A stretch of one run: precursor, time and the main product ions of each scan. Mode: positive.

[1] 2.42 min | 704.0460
602.0174 103
644.0087 999
645.0157 198

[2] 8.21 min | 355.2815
117.0735 55
355.2807 999

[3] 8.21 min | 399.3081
175.0141 101
231.0783 48
399.3090 999

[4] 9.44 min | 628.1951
73.0470 79
167.0543 91
223.0632 620
224.0640 134
225.0425 267
281.0511 102
285.0089 410
286.0105 91
297.0837 111
299.0616 548
300.0618 133
355.0699 999
356.0711 329
357.0677 175
359.0294 267
360.0287 92
371.1015 235
429.0876 106

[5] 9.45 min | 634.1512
223.0632 287
224.0631 219
225.0558 227
286.0064 158
287.0080 228
288.0078 218
299.0666 230
300.0637 263
301.0587 333
355.0648 236
356.0743 288
357.0682 590
358.0666 634
359.0649 284
360.0324 183
362.0293 169
373.0990 195
634.1490 999

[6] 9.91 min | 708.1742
223.0612 139
225.0614 147
299.0615 163
300.0630 150
301.0583 270
302.0539 109
355.0717 150
356.0722 261
357.0678 319
358.0674 323
359.0258 135
361.0278 214
373.1036 154
374.0980 120
432.0876 137
706.1517 461
706.4848 652
708.1716 999

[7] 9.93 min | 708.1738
167.0552 176
223.0601 200
224.0616 172
225.0612 180
299.0611 196
300.0609 202
301.0581 178
302.0597 153
355.0691 306
356.0714 383
357.0671 494
358.0636 322
359.0660 148
361.0240 139
373.1021 196
706.1519 417
706.4892 667
708.1672 999

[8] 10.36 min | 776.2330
223.0632 378
224.0654 85
225.0419 135
281.0529 101
285.0093 259
297.0812 151
299.0610 567
300.0631 152
355.0692 999
356.0695 354
357.0685 239
359.0273 439
360.0280 130
361.0260 96
371.0999 377
372.1019 116
429.0884 229
430.0901 102

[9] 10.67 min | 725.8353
117.0909 153
175.1357 76
186.1233 46
190.9004 75
322.1975 55
409.2624 94
409.7718 53
438.2892 85
447.2914 95
467.3051 71
496.3362 72
505.3359 113
506.3367 62
583.9000 59
621.4225 47
679.4587 97
680.4714 106
725.8332 999

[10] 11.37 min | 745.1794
107.9658 91
117.0899 80
175.1318 85
186.1248 59
226.9525 67
313.1994 60
380.7446 62
389.2507 59
438.2877 79
447.2931 71
467.3105 95
496.3360 62
496.8367 63
583.3922 59
621.4194 94
679.4557 73
737.5044 60
745.1818 999

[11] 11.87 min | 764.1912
101.0722 95
117.0889 119
158.9635 206
162.9993 91
175.1343 165
186.1215 92
226.9527 640
313.1967 108
362.9292 130
380.2438 94
438.2860 156
467.3117 198
496.3307 151
496.8345 135
505.3367 131
525.3480 115
737.5132 129
764.1959 999

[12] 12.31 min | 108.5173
57.9364 418
72.9376 363
88.0026 270
90.9458 710
96.0103 332
97.0066 827
99.9477 999
101.9477 642
106.0136 424

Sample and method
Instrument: impact
Run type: blank
Method: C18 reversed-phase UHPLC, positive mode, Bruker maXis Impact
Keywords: GNPS, Metabolomics
Repository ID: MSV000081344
